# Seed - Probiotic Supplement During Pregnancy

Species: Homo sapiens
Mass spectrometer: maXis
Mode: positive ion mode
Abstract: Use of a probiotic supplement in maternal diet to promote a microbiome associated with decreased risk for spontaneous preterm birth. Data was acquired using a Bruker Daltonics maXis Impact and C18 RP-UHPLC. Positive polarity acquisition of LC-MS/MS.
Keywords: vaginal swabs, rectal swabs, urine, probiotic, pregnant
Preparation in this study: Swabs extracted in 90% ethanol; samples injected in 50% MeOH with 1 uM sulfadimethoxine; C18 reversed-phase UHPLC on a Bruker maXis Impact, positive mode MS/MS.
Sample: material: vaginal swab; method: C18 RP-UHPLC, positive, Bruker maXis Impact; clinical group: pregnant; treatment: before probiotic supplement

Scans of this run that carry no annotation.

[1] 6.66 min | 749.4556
89.060:0.01|121.064:0.01|133.086:0.02|165.091:0.01|177.111:0.01|247.207:0.01
291.234:0.01|683.411:0.01|746.444:0.01|746.951:0.01|747.447:0.01|749.454:1.00

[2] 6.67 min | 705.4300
89.060:0.01|133.086:0.02|177.112:0.01|247.207:0.01|291.235:0.01|365.138:0.02
662.372:0.01|702.420:0.01|702.923:0.01|705.427:1.00

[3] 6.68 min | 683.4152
89.059:0.01|133.086:0.02|177.113:0.01|247.207:0.01|291.235:0.01|680.403:0.01
680.905:0.01|683.414:1.00

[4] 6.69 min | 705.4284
89.060:0.01|133.087:0.02|177.112:0.01|247.207:0.01|365.137:0.01|639.386:0.01
702.417:0.01|702.927:0.01|703.423:0.01|705.427:1.00

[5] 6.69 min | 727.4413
89.060:0.01|121.064:0.01|133.086:0.01|177.113:0.01|661.401:0.02|661.905:0.02
662.404:0.01|669.382:0.01|683.920:0.01|713.415:0.01|724.429:0.01|724.941:0.01
727.440:1.00

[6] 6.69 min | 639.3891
89.059:0.01|121.064:0.01|124.080:0.01|133.086:0.02|165.091:0.01|177.112:0.01
247.208:0.01|291.233:0.01|636.379:0.02|636.880:0.01|637.389:0.01|639.387:1.00

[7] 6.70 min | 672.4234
89.060:0.08|121.065:0.04|133.085:0.12|144.076:0.05|166.089:0.07|177.112:0.09
247.208:0.07|277.098:0.03|291.237:0.05|363.180:0.03|407.204:0.07|451.232:0.08
452.237:0.03|495.257:0.06|539.284:0.03|625.355:0.04|639.388:1.00|639.890:0.58
640.390:0.25|640.890:0.07|647.372:0.11|647.870:0.10|648.371:0.07|668.886:0.03
669.385:0.13|669.889:0.08|670.388:0.04|670.894:0.03

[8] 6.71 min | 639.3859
89.059:0.01|121.064:0.01|133.085:0.01|247.206:0.01|596.334:0.01|636.374:0.01
636.875:0.01|639.385:1.00

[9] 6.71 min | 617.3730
133.085:0.01|331.956:0.01|393.971:0.01|413.978:0.01|415.974:0.01|455.988:0.01
475.994:0.01|477.990:0.02|540.008:0.05|558.020:0.02|574.318:0.01|614.362:0.02
614.861:0.01|617.371:1.00

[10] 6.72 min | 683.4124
133.085:0.01|177.112:0.01|247.205:0.01|257.141:0.01|617.377:0.02|617.870:0.02
639.385:0.01|680.406:0.01|680.912:0.01|681.416:0.01|683.411:1.00

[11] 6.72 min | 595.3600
89.058:0.01|121.063:0.01|133.086:0.01|177.112:0.01|247.205:0.01|552.308:0.01
592.349:0.02|592.852:0.01|595.358:1.00

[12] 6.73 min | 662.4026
89.059:0.03|133.085:0.05|147.080:0.03|149.098:0.02|247.204:0.02|595.361:0.06
595.868:0.02|603.344:0.02|659.402:0.03|662.401:1.00

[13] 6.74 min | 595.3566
89.059:0.01|121.063:0.01|133.085:0.01|247.203:0.01|532.288:0.01|552.305:0.01
592.344:0.02|592.850:0.01|593.356:0.01|595.356:1.00

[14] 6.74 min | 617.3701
89.059:0.01|121.064:0.01|269.939:0.01|287.947:0.01|289.940:0.01|329.957:0.01
331.952:0.02|337.102:0.03|351.960:0.02|393.971:0.04|413.976:0.02|415.971:0.02
455.990:0.04|457.984:0.01|475.991:0.04|477.989:0.07|495.998:0.01|540.005:0.17
541.011:0.01|551.327:0.01|558.015:0.07|574.315:0.01|614.359:0.02|614.696:0.01
614.863:0.01|615.029:0.02|615.365:0.01|617.369:1.00

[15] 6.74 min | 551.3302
89.060:0.01|102.065:0.01|121.064:0.01|133.085:0.01|165.092:0.01|247.205:0.01
508.269:0.01|508.775:0.01|548.321:0.02|548.822:0.02|549.321:0.01|551.329:1.00

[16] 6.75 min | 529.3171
85.100:0.01|87.043:0.01|121.065:0.01|133.085:0.01|147.081:0.01|247.203:0.01
271.150:0.01|291.228:0.01|419.223:0.01|451.234:0.01|486.257:0.01|526.307:0.02
526.807:0.02|527.312:0.01|529.316:1.00

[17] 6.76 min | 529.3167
89.059:0.01|102.066:0.01|121.064:0.01|133.084:0.01|155.067:0.01|247.201:0.01
271.155:0.01|287.143:0.01|331.172:0.01|486.757:0.01|523.270:0.01|526.308:0.03
526.639:0.01|526.815:0.02|527.312:0.01|529.317:1.00

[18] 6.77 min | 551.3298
89.060:0.01|111.114:0.01|121.061:0.01|124.080:0.01|133.085:0.02|227.125:0.01
243.126:0.01|247.202:0.01|407.206:0.01|419.223:0.01|548.320:0.03|548.819:0.02
549.329:0.01|551.329:1.00

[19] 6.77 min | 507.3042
89.059:0.02|102.066:0.01|121.065:0.01|133.084:0.02|177.111:0.01|199.091:0.01
271.149:0.01|321.121:0.01|331.164:0.01|375.199:0.01|383.179:0.01|391.196:0.01
444.229:0.01|451.229:0.01|464.246:0.02|479.250:0.01|504.297:0.04|504.802:0.01
505.298:0.02|507.303:1.00

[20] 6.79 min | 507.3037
121.062:0.03|133.087:0.02|155.068:0.05|379.159:0.03|504.300:0.03|507.304:1.00

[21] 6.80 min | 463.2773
121.063:0.04|199.092:0.03|331.173:0.06|379.154:0.07|461.276:0.08|463.277:1.00

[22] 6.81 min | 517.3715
133.086:0.01|303.108:0.01|407.208:0.01|451.234:0.01|514.298:0.01|515.163:0.01
515.338:0.01|515.374:0.01|517.372:1.00

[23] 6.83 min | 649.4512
133.086:0.01|335.185:0.01|337.103:0.06|617.375:0.02|618.376:0.01|646.387:0.09
646.892:0.10|647.395:0.05|647.891:0.02|649.451:1.00

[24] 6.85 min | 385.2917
385.177:0.40|385.229:0.03|385.293:1.00

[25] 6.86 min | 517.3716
133.087:0.01|251.074:0.01|385.180:0.01|395.135:0.01|431.159:0.01|436.161:0.01
438.158:0.01|449.173:0.01|454.179:0.02|473.185:0.01|515.373:0.01|517.371:1.00

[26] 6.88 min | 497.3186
89.057:0.02|133.086:0.02|379.160:0.08|385.179:0.04|397.173:0.05|415.182:0.06
433.191:0.06|477.297:0.05|478.300:0.02|494.810:0.02|495.269:0.02|495.305:0.04
497.318:1.00

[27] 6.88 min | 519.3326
385.180:0.03|395.133:0.02|517.371:1.00|519.332:0.80

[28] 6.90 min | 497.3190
89.058:0.02|133.088:0.02|277.098:0.01|379.162:0.05|385.178:0.02|397.169:0.04
415.185:0.03|433.194:0.05|494.308:0.02|494.808:0.02|495.314:0.01|497.319:1.00

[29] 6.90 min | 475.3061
133.085:0.03|431.158:0.02|472.299:0.03|473.345:0.96|475.306:1.00

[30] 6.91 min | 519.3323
89.058:0.02|102.065:0.01|133.085:0.01|385.174:0.02|386.193:0.01|395.134:0.01
431.152:0.01|449.167:0.01|455.129:0.01|516.319:0.02|516.818:0.01|517.371:0.44
519.332:1.00

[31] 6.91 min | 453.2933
89.057:0.03|133.084:0.05|233.068:0.02|385.177:0.08|386.178:0.03|450.284:0.03
450.783:0.04|451.286:0.02|453.292:1.00

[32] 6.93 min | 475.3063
355.213:0.01|393.124:0.02|395.128:0.02|431.160:0.02|472.300:0.03|472.802:0.04
473.345:0.44|475.304:1.00

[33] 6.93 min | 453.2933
89.060:0.01|335.187:0.02|353.210:0.01|385.176:0.02|411.146:0.01|450.285:0.03
450.788:0.04|451.291:0.01|453.292:1.00

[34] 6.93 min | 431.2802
89.059:0.08|133.085:0.04|301.074:0.03|428.268:0.10|428.772:0.09|429.317:1.00
429.776:0.04|431.279:0.81

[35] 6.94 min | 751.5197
749.498:0.01|751.519:1.00

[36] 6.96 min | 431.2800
89.059:0.04|406.759:0.04|428.269:0.09|428.773:0.07|429.315:0.51|431.278:1.00

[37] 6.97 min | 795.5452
795.546:1.00

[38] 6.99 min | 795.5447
795.545:1.00

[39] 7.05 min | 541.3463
133.084:0.01|538.338:0.03|541.344:1.00

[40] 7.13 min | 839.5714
837.557:0.01|839.572:1.00

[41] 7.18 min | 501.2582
158.981:0.03|215.043:0.31|216.048:0.04|327.133:0.05|343.127:0.06|345.142:0.04
371.123:0.13|372.123:0.03|389.134:0.04|399.188:0.18|401.212:0.06|427.186:0.12
443.331:0.03|445.196:0.23|446.199:0.05|497.818:0.06|498.327:0.11|498.819:0.05
499.360:0.05|501.259:1.00

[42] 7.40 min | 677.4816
184.071:0.03|337.104:0.04|365.137:0.06|677.481:1.00

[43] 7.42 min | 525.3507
133.084:0.04|523.357:0.03|525.351:1.00

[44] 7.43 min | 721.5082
337.103:0.05|721.505:1.00

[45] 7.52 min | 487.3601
485.114:0.10|487.361:1.00

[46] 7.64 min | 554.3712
551.629:0.06|554.372:1.00

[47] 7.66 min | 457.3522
121.099:0.06|245.226:0.10|269.230:0.06|325.289:0.07|437.351:0.05|439.361:0.06
457.350:1.00

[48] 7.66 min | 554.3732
517.319:0.04|551.634:0.04|554.373:1.00

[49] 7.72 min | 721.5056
719.475:0.03|721.507:1.00

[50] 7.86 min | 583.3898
558.013:0.04|583.393:1.00

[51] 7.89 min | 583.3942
558.009:0.04|583.392:1.00
